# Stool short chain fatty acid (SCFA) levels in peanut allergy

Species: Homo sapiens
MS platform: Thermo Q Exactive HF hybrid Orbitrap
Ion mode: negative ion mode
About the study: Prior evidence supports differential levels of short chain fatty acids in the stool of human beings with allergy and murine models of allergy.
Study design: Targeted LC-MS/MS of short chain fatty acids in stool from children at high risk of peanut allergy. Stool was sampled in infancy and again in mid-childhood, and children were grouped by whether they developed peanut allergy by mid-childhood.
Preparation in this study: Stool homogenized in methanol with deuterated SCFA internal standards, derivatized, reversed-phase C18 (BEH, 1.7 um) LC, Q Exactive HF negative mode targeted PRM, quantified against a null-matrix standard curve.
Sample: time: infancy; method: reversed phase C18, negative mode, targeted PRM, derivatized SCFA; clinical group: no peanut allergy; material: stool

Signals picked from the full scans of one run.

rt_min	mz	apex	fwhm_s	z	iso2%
5.05	242.8872	7.0e3	16	-	-
5.05	237.9074	5.7e3	3	-	-
5.05	259.9094	5.6e3	7	-	-
5.05	227.0534	5.4e3	7	-	-
5.05	384.8750	5.3e3	3	-	-
5.05	172.8671	5.0e3	2	-	-
5.06	201.9055	7.9e3	27	-	-
5.06	195.9064	5.4e3	3	-	-
5.06	296.9482	5.4e3	2	-	-
5.06	325.9065	7.3e3	16	-	-
5.06	365.8492	6.3e3	5	-	-
5.06	267.9237	5.6e3	7	-	-
5.06	321.9117	5.5e3	4	-	-
5.07	356.9242	7.1e3	46	-	-
5.07	379.9220	6.3e3	32	-	-
5.07	189.0762	6.1e3	5	-	-
5.07	257.1030	4.8e3	3	-	-
5.07	220.9235	7.7e3	18	-	-
5.07	168.9477	7.5e3	8	-	-
5.07	388.8743	5.6e3	5	-	-
5.08	329.8386	6.6e3	3	-	-
5.08	391.8970	5.4e3	2	-	-
5.08	360.8578	5.4e3	6	-	-
5.08	179.9804	7.7e3	43	-	-
5.08	231.8710	7.6e3	7	-	-
5.08	226.8974	6.1e3	4	-	-
5.08	272.8804	6.0e3	10	-	-
5.08	238.8706	6.0e3	14	-	-
5.08	358.8610	5.1e3	4	-	-
5.08	256.9205	5.1e3	5	-	-
5.09	229.1078	6.0e3	4	-	-
5.10	180.9226	7.9e3	2	-	-
5.10	357.0843	6.6e3	3	-	-
5.10	257.0488	5.9e3	5	-	-
5.10	187.9107	5.2e3	4	-	-
5.10	225.1128	7.4e3	3	-	-
5.10	180.9305	6.7e3	1	-	-
5.10	172.9817	6.0e3	6	-	-
5.10	161.0447	4.8e3	3	-	-
5.11	180.8127	7.8e3	8	-	-
5.11	176.8999	6.2e3	6	-	-
5.11	246.9234	6.1e3	10	-	-
5.11	273.0981	5.7e3	8	-	-
5.11	225.0015	5.1e3	2	-	-
5.12	244.8974	6.6e3	25	-	-
5.12	157.8714	5.0e3	3	-	-
5.12	234.9340	4.9e3	2	-	-
5.12	342.9476	1.1e4	64	-	-
5.12	200.9190	7.7e3	42	-	-
5.12	239.8965	7.3e3	14	-	-
5.12	168.9194	6.4e3	14	-	-
5.12	319.9836	6.2e3	3	-	-
5.12	254.9056	5.8e3	8	-	-
5.12	202.9178	5.7e3	2	-	-
5.13	284.8862	7.1e3	15	-	-
5.13	198.8850	6.9e3	9	-	-
5.13	202.9604	6.6e3	20	-	-
5.13	189.8883	6.2e3	4	-	-
5.13	333.8775	6.0e3	2	-	-
5.13	252.8832	5.6e3	3	-	-
5.13	199.0018	5.4e3	7	-	-
5.13	398.8866	4.9e3	4	-	-
5.14	235.8611	1.2e4	29	-	-
5.14	180.9225	9.3e3	2	-	-
5.14	180.8120	7.2e3	16	-	-
5.14	171.9403	6.4e3	4	-	-
5.14	219.8450	5.8e3	9	-	-
5.14	185.9154	5.5e3	3	-	-
5.14	231.8535	5.3e3	3	-	-
5.14	300.9193	5.2e3	2	-	-
5.14	320.8910	5.2e3	2	-	-
5.14	203.0920	5.1e3	4	-	-
5.14	392.8465	4.9e3	1	-	-
5.14	377.8439	7.4e3	7	-	-
5.14	390.9016	6.2e3	8	-	-
5.14	464.8789	5.4e3	3	-	-
5.15	226.9002	8.0e3	7	-	-
5.15	355.8553	6.6e3	4	-	-
5.15	182.9208	6.0e3	3	-	-
5.15	264.9093	5.4e3	3	-	-
5.15	323.0998	2.5e4	3	-	-
5.15	231.0872	5.1e3	3	-	-
5.16	160.9142	8.6e3	3	-	-
5.16	171.8310	8.1e3	5	-	-
5.16	168.9480	7.7e3	4	-	-
5.16	216.9090	5.8e3	3	-	-
5.16	191.9309	7.7e3	5	-	-
5.17	229.1079	6.9e3	9	-	-
5.17	250.9156	6.6e3	3	-	-
5.17	288.9005	6.2e3	11	-	-
5.17	433.8369	6.2e3	12	-	-
5.17	267.9237	6.1e3	2	-	-
5.17	222.9108	5.8e3	8	-	-
5.17	287.9161	5.4e3	3	-	-
5.17	234.7613	2.4e4	36	-	-
5.17	161.8931	8.1e3	44	-	-
5.17	376.9039	6.7e3	14	-	-
5.18	189.8883	5.7e3	2	-	-
5.18	345.9019	5.6e3	4	-	-
5.18	324.1314	6.7e3	2	-	-
